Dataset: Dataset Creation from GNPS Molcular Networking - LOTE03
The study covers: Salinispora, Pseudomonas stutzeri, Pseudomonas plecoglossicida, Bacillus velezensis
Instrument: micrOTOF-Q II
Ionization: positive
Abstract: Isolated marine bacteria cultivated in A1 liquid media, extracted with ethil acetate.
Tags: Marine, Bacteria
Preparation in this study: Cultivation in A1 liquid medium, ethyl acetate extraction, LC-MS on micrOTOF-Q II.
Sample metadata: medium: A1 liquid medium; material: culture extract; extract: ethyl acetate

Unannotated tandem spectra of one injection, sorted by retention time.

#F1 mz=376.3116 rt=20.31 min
107.083/100.0; 357.277/97.0; 135.113/53.6; 105.069/52.1; 109.097/47.1; 95.080/46.5; 91.048/42.9; 121.099/38.8; 97.062/29.9; 119.082/22.3; 358.284/19.8; 133.098/17.7; 339.257/17.6; 93.062/15.6

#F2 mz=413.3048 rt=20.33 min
413.301/100.0; 358.283/79.9; 359.285/21.1; 357.284/13.8; 105.064/8.0; 395.287/6.6; 107.078/5.2; 377.283/4.2; 322.262/3.9; 91.052/3.3; 360.300/3.3; 276.194/3.2; 341.267/2.3; 269.182/2.2

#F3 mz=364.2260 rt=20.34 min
349.235/100.0; 346.220/96.1; 91.043/93.5; 336.120/79.3; 362.300/79.3; 319.022/76.6; 118.070/72.7; 329.253/71.5; 303.239/67.6; 296.224/63.7; 131.053/62.4; 325.279/62.4; 120.042/58.5; 306.180/58.5

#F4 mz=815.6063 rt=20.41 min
387.292/100.0; 369.276/76.9; 388.292/57.8; 370.280/46.6; 405.299/24.0; 406.303/17.5; 424.321/12.2; 337.248/8.9; 371.285/7.9; 389.296/6.6; 319.238/5.6; 407.291/5.5; 338.259/5.1; 423.306/4.5

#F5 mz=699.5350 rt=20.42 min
289.228/100.0; 307.239/66.9; 290.232/19.3; 308.243/12.6; 305.223/2.8; 291.230/2.4; 287.210/2.2

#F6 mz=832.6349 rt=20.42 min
440.338/100.0; 369.277/83.7; 370.280/70.8; 441.340/66.0; 387.288/50.4; 388.289/32.9; 405.292/14.3; 423.306/12.3; 406.302/10.4; 337.250/10.4; 442.343/10.1; 371.284/9.2; 338.253/7.1; 389.294/6.4

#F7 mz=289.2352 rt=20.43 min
289.235/100.0; 91.049/18.4; 287.104/9.1; 271.219/7.5; 121.034/6.7; 168.171/6.7; 233.247/6.5; 105.061/6.2; 109.089/5.9; 275.305/5.9; 287.244/5.9; 154.109/5.7; 97.012/5.6; 130.068/5.6

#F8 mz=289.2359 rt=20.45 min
91.047/100.0; 105.039/64.4; 107.053/49.0; 140.056/40.4; 256.087/40.4; 135.115/39.4; 100.076/37.5; 272.200/37.5; 119.088/36.5; 165.023/33.6; 257.996/33.6; 273.198/31.7; 121.087/29.8; 130.065/29.8

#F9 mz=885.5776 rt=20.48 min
494.285/100.0; 493.284/57.0; 495.294/41.2; 495.042/13.3; 466.286/10.8; 295.143/10.3; 296.140/9.4; 416.279/8.7; 120.077/8.0; 496.309/7.6; 398.271/7.4; 347.206/6.0; 267.149/6.0; 459.341/5.6

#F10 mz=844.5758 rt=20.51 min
452.281/100.0; 453.288/95.8; 311.258/38.2; 454.291/27.1; 312.265/22.1; 357.283/16.0; 455.302/11.6; 363.297/10.9; 381.310/10.7; 364.301/10.7; 410.328/10.2; 280.264/6.2; 356.083/5.7; 434.254/5.7

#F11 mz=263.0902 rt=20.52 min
140.048/100.0; 167.060/27.6; 141.051/26.2; 113.035/12.7; 115.052/8.1; 185.058/5.1; 166.040/5.0; 95.075/4.5; 99.074/3.9; 218.074/3.6; 106.998/3.4; 116.048/3.3; 168.083/3.3; 261.174/3.3

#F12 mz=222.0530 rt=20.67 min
148.022/100.0; 191.987/35.6; 116.056/34.2; 134.039/32.2; 105.063/26.2; 102.063/23.8; 129.036/21.3; 115.054/19.8; 194.034/17.3; 120.999/15.8; 130.053/13.4; 197.843/10.9; 148.972/10.4; 91.040/9.9

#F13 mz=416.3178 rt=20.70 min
341.285/100.0; 323.265/77.4; 107.082/38.9; 414.279/25.8; 397.310/23.6; 324.262/18.9; 119.081/12.7; 105.071/12.2; 320.210/12.2; 400.320/10.4; 91.053/10.0; 292.205/10.0; 109.072/8.6; 342.286/8.4

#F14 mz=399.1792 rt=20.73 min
365.237/100.0; 381.309/75.3; 324.113/70.8; 397.331/58.4; 363.310/52.8; 284.097/50.0; 309.217/43.8; 345.245/42.1; 107.093/40.5; 291.194/33.2; 282.116/32.6; 357.272/32.0; 380.215/31.5; 289.213/30.9

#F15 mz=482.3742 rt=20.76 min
482.370/100.0; 465.239/49.3; 428.313/45.8; 269.173/41.9; 365.088/37.1; 411.333/36.7; 317.180/32.3; 275.217/31.9; 445.330/30.6; 427.322/30.1; 466.197/30.1; 449.336/28.0; 348.190/26.2; 367.142/24.9

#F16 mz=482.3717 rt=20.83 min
482.376/100.0; 465.347/43.7; 466.223/41.9; 291.224/35.6; 367.302/29.6; 409.307/26.4; 334.216/25.7; 480.353/25.7; 391.279/23.6; 437.127/22.9; 445.270/22.2; 95.072/21.1; 387.287/21.1; 324.114/20.8

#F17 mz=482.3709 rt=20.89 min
465.341/100.0; 99.074/40.2; 367.277/40.2; 466.346/38.0; 480.308/36.5; 91.048/35.1; 327.217/33.2; 295.236/31.7; 411.326/31.0; 301.147/28.1; 309.227/28.1; 115.070/27.3; 303.233/26.2; 338.134/25.8

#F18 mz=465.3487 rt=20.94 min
395.293/100.0; 397.310/96.8; 301.132/48.3; 415.337/44.1; 413.304/39.4; 446.360/32.7; 291.106/27.2; 396.305/26.2; 330.162/24.7; 130.060/21.4; 414.311/17.9; 411.299/16.2; 463.283/14.7; 109.105/12.1

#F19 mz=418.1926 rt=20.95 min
130.062/100.0; 301.130/79.8; 273.134/27.5; 271.120/19.4; 296.227/19.2; 398.291/18.9; 337.246/16.5; 307.208/15.1; 103.045/14.1; 367.218/14.1; 259.138/13.4; 381.309/13.4; 107.082/13.0; 257.116/12.7

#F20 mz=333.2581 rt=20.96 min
333.258/100.0; 315.243/97.1; 259.182/36.9; 316.245/18.8; 260.176/12.0; 105.058/7.0; 299.979/5.9; 111.117/4.5; 290.084/4.1; 256.103/3.9; 285.123/3.8; 121.031/3.6; 331.186/3.6; 257.099/3.5

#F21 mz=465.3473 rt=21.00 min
301.130/100.0; 413.304/93.3; 397.306/77.8; 395.307/73.7; 415.296/73.2; 446.355/66.5; 284.158/64.9; 463.365/63.4; 411.292/53.1; 298.275/46.9; 414.316/44.8; 313.063/44.3; 447.389/43.8; 329.181/42.3

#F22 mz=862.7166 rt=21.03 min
443.295/100.0; 387.316/51.0; 466.198/49.7; 299.267/46.5; 846.710/40.8; 424.258/38.8; 389.331/37.6; 405.316/36.9; 452.373/36.3; 441.290/35.0; 369.329/33.1; 407.274/33.1; 109.055/31.8; 440.394/31.8

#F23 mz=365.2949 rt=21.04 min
365.291/100.0; 295.244/49.7; 105.070/47.8; 133.094/47.8; 276.073/47.2; 255.091/41.6; 363.301/37.3; 305.999/36.6; 363.182/34.2; 111.025/33.5; 119.102/32.9; 311.233/32.9; 107.102/31.7; 259.765/31.1

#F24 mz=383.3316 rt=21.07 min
367.294/100.0; 319.228/81.5; 105.068/66.8; 365.321/52.5; 349.264/51.0; 365.221/44.9; 347.243/42.3; 271.229/41.9; 337.197/41.9; 301.199/36.6; 363.291/31.7; 273.204/31.0; 354.176/29.4; 91.048/27.2

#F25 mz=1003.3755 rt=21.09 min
1003.367/100.0; 641.298/15.8; 591.280/13.5; 556.194/12.7; 642.230/11.1; 442.233/10.9; 641.181/10.5; 326.252/9.9; 334.172/9.9; 427.365/9.7; 986.653/9.6; 500.321/9.4; 134.053/9.2; 605.265/9.2

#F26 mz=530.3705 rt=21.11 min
342.219/100.0; 528.356/56.8; 294.213/53.9; 459.330/45.1; 324.228/38.2; 261.137/37.2; 527.265/37.2; 528.137/36.7; 496.212/35.8; 282.208/34.3; 322.135/33.3; 325.238/33.3; 323.221/32.8; 107.045/31.4

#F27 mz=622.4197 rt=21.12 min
530.366/100.0; 342.229/69.6; 531.364/33.4; 294.204/18.5; 324.215/12.6; 343.229/11.6; 360.239/10.5; 96.040/8.3; 532.375/8.0; 282.201/7.8; 144.064/7.1; 276.195/5.1; 126.051/4.9; 325.220/4.1

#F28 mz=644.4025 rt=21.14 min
644.397/100.0; 365.315/5.1; 340.142/4.4; 544.299/3.7; 101.058/3.6; 642.284/2.9; 466.275/2.9; 456.252/2.7; 628.414/2.6; 301.103/2.5; 351.152/2.4; 396.219/2.3; 277.209/2.3; 370.368/2.3

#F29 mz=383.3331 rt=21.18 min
365.319/100.0; 366.319/30.7; 367.298/18.5; 349.282/11.5; 105.066/8.4; 120.038/7.8; 119.084/3.3; 91.051/3.0; 107.087/2.7; 109.104/2.4; 279.190/2.4; 95.075/2.0; 284.243/2.0

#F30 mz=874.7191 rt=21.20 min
439.366/100.0; 368.304/88.7; 367.301/86.3; 385.310/58.7; 386.306/55.5; 438.364/54.6; 440.371/45.9; 858.680/44.5; 859.699/40.9; 350.289/29.3; 365.318/28.1; 366.324/27.2; 455.391/22.0; 349.284/21.8

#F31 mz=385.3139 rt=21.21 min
367.297/100.0; 365.321/70.2; 366.314/46.2; 349.288/38.8; 368.299/26.4; 385.312/22.8; 105.068/11.4; 350.300/10.5; 295.239/9.6; 95.078/7.2; 309.256/7.0; 283.239/6.4; 119.081/6.3; 293.229/5.5

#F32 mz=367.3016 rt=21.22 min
367.306/100.0; 365.316/54.5; 349.280/41.7; 365.238/37.9; 105.062/30.6; 296.252/14.4; 295.248/13.1; 107.077/13.0; 350.289/12.2; 349.089/12.0; 333.248/11.0; 348.260/10.6; 119.089/10.1; 294.244/9.3

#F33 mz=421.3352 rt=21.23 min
367.301/100.0; 91.044/71.9; 349.290/56.2; 105.061/50.0; 368.314/46.1; 401.261/42.6; 369.255/33.2; 289.242/31.2; 333.276/30.9; 385.293/30.1; 386.220/27.7; 365.311/25.4; 359.263/25.0; 317.226/23.4

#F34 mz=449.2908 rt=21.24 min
432.310/100.0; 414.295/50.1; 433.310/33.1; 449.294/27.8; 399.268/18.6; 415.314/18.0; 429.294/15.4; 413.274/15.1; 107.082/13.2; 105.062/12.4; 381.277/12.2; 321.252/11.5; 385.268/10.9; 431.296/10.1

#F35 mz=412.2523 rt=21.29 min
394.233/100.0; 412.257/60.0; 376.221/44.2; 357.259/38.5; 377.267/29.7; 117.058/28.1; 350.294/27.0; 354.293/20.8; 410.225/20.6; 145.085/17.8; 105.063/16.9; 295.207/16.7; 285.199/16.5; 393.265/14.6

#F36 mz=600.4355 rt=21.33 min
101.058/100.0; 297.097/89.8; 598.410/68.2; 567.344/56.8; 421.224/51.1; 581.244/50.6; 598.295/46.0; 272.069/43.8; 584.429/40.3; 401.217/39.8; 309.104/38.1; 118.079/36.4; 583.407/35.8; 545.329/35.2

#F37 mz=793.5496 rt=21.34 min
605.556/100.0; 793.542/81.3; 606.561/50.6; 604.551/44.8; 603.524/26.5; 340.270/18.9; 339.253/17.9; 425.251/14.5; 427.258/12.7; 415.231/12.5; 551.510/12.5; 334.258/12.4; 273.222/12.2; 425.149/12.2

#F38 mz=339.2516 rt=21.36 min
296.297/100.0; 303.223/58.8; 337.228/49.8; 337.115/33.5; 285.195/32.6; 305.196/27.5; 119.086/21.5; 277.223/21.0; 130.060/18.9; 227.791/18.5; 303.127/18.5; 132.073/18.0; 283.236/17.6; 287.230/17.2

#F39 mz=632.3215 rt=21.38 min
532.298/100.0; 317.211/51.4; 533.316/21.8; 339.229/16.3; 534.297/16.1; 94.056/15.1; 281.235/15.1; 313.270/15.1; 341.259/11.4; 630.408/10.8; 361.225/8.6; 109.088/8.2; 315.187/8.0; 435.153/7.5

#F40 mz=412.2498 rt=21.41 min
394.235/100.0; 105.067/40.8; 376.218/39.9; 358.276/25.0; 357.269/22.8; 397.266/22.0; 396.220/21.5; 396.307/16.8; 376.316/15.2; 377.200/14.4; 391.182/14.1; 391.288/13.9; 107.089/13.6; 297.048/13.3

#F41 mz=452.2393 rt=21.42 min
452.242/100.0; 379.294/67.1; 381.311/48.5; 397.293/28.8; 399.329/27.7; 380.302/20.7; 107.077/19.3; 361.290/14.6; 363.299/14.5; 450.133/14.2; 307.239/13.7; 357.306/13.6; 105.069/12.0; 365.319/11.9

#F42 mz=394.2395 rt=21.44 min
392.325/100.0; 204.925/64.8; 107.085/59.2; 347.154/56.8; 377.300/56.0; 392.178/56.0; 260.144/44.8; 123.107/40.8; 375.254/38.4; 378.259/36.0; 311.247/35.2; 122.036/34.4; 305.246/34.4; 322.211/33.6

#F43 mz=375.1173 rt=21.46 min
330.084/100.0; 373.334/74.4; 284.265/32.6; 358.303/27.9; 107.077/27.6; 101.056/24.4; 286.052/23.3; 327.097/23.0; 297.103/19.8; 329.157/19.2; 306.970/18.3; 287.067/17.7; 321.275/17.7; 260.053/17.4

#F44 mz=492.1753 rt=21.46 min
299.121/100.0; 286.113/90.3; 375.119/56.9; 285.106/51.7; 327.116/49.5; 414.289/38.6; 271.118/37.4; 376.112/36.6; 300.112/32.2; 490.295/31.2; 287.112/29.0; 421.279/23.8; 457.311/21.3; 440.323/19.1

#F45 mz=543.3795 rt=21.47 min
354.276/100.0; 372.289/48.8; 337.252/44.5; 505.346/35.4; 390.295/21.3; 504.346/20.3; 338.261/18.9; 100.065/18.8; 541.280/15.0; 319.237/13.0; 373.300/13.0; 355.273/12.1; 425.516/8.7; 285.104/8.1

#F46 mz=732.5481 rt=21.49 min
732.542/100.0; 715.501/33.6; 716.518/24.1; 291.216/20.5; 349.242/17.3; 730.519/16.7; 717.499/12.8; 718.507/10.4; 419.237/10.1; 325.250/9.8; 439.229/9.7; 729.447/8.5; 131.064/8.2; 404.257/7.9

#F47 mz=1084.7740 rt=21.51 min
661.392/100.0; 662.392/46.4; 643.381/44.5; 493.398/36.8; 625.366/27.0; 606.480/22.5; 396.384/19.5; 578.480/17.7; 296.194/16.8; 645.383/16.8; 644.390/16.0; 461.283/15.5; 494.414/15.3; 615.383/15.2

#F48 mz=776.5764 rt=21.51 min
568.269/100.0; 439.182/93.3; 485.243/93.3; 105.024/90.0; 603.558/86.7; 759.525/85.0; 289.142/81.7; 335.205/81.7; 383.364/80.0; 504.139/80.0; 605.551/78.4; 313.103/76.7; 414.708/76.7; 521.438/76.7

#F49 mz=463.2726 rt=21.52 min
446.359/100.0; 395.221/64.7; 447.336/60.8; 445.272/58.1; 331.177/52.3; 326.123/51.6; 427.225/51.6; 133.046/49.7; 444.377/49.0; 130.064/45.1; 319.146/44.4; 461.324/44.4; 373.258/43.8; 447.125/43.8

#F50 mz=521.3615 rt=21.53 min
360.221/100.0; 479.285/56.6; 408.228/55.1; 120.078/44.2; 295.145/42.6; 507.304/40.0; 394.208/28.1; 315.187/26.7; 519.215/21.2; 504.299/20.7; 409.235/18.0; 267.147/17.0; 503.308/16.6; 328.180/13.7

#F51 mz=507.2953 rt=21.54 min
120.074/100.0; 375.114/85.2; 327.106/81.4; 295.138/57.5; 299.105/46.2; 360.255/43.8; 286.101/38.7; 256.105/34.7; 410.264/34.1; 121.084/30.1; 456.339/26.3; 460.302/24.2; 487.348/23.9; 315.201/22.9

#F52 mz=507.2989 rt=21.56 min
295.144/100.0; 120.076/70.3; 505.306/37.4; 408.224/37.2; 410.264/34.4; 375.119/33.3; 327.101/30.7; 357.266/27.6; 360.238/26.2; 394.219/25.4; 315.199/23.1; 328.115/23.1; 453.278/22.1; 286.114/21.9

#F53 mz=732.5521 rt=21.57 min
732.545/100.0; 715.509/28.4; 716.523/16.6; 291.207/14.1; 407.304/12.1; 349.254/10.4; 730.405/7.9; 117.090/6.2; 730.548/6.1; 292.229/5.4; 493.272/5.4; 425.290/5.3; 350.248/4.5; 130.064/4.3

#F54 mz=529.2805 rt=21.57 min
529.278/100.0; 459.319/21.2; 393.247/12.2; 105.062/10.1; 340.109/9.5; 527.250/9.4; 317.217/8.3; 491.327/7.4; 399.352/6.6; 278.171/6.5; 333.057/6.2; 321.184/6.1; 275.178/6.0; 493.307/6.0

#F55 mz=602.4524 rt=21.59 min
600.313/100.0; 345.228/91.8; 323.070/85.7; 321.153/75.5; 437.218/75.5; 297.224/73.5; 298.182/71.4; 517.418/71.4; 281.090/70.4; 583.382/65.3; 459.256/64.3; 313.293/62.2; 566.383/61.2; 585.420/59.1

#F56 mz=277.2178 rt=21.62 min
105.070/100.0; 120.038/49.0; 121.038/35.6; 91.054/34.6; 188.989/34.6; 95.078/33.6; 153.084/30.8; 258.205/29.8; 107.042/27.9; 122.049/27.9; 275.066/23.1; 107.096/21.2; 240.991/18.3; 100.024/11.5

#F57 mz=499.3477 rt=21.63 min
300.284/100.0; 313.266/74.0; 497.336/34.8; 282.266/26.9; 356.245/22.8; 354.223/20.2; 459.273/18.7; 445.317/18.4; 465.269/18.4; 305.228/17.2; 482.455/17.2; 323.196/17.0; 293.213/16.1; 91.057/15.5

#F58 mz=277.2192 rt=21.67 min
275.212/100.0; 111.041/50.8; 105.069/49.2; 96.084/44.4; 143.053/39.5; 121.086/37.1; 91.051/34.7; 147.132/33.1; 92.047/31.4; 260.132/30.6; 136.138/25.8; 109.052/24.2; 130.080/19.4; 261.150/19.4

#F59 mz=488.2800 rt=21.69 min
445.226/100.0; 488.281/63.6; 427.221/34.2; 471.345/28.3; 446.233/24.2; 472.361/22.6; 469.324/19.7; 486.387/16.8; 407.320/12.1; 95.078/12.0; 485.386/11.5; 277.209/11.0; 351.199/10.3; 486.178/9.0

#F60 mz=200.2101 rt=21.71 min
102.081/100.0; 103.053/34.0; 95.083/30.1; 126.036/26.9; 99.054/25.6; 112.035/25.6; 88.069/22.4; 88.926/9.0; 106.081/8.3
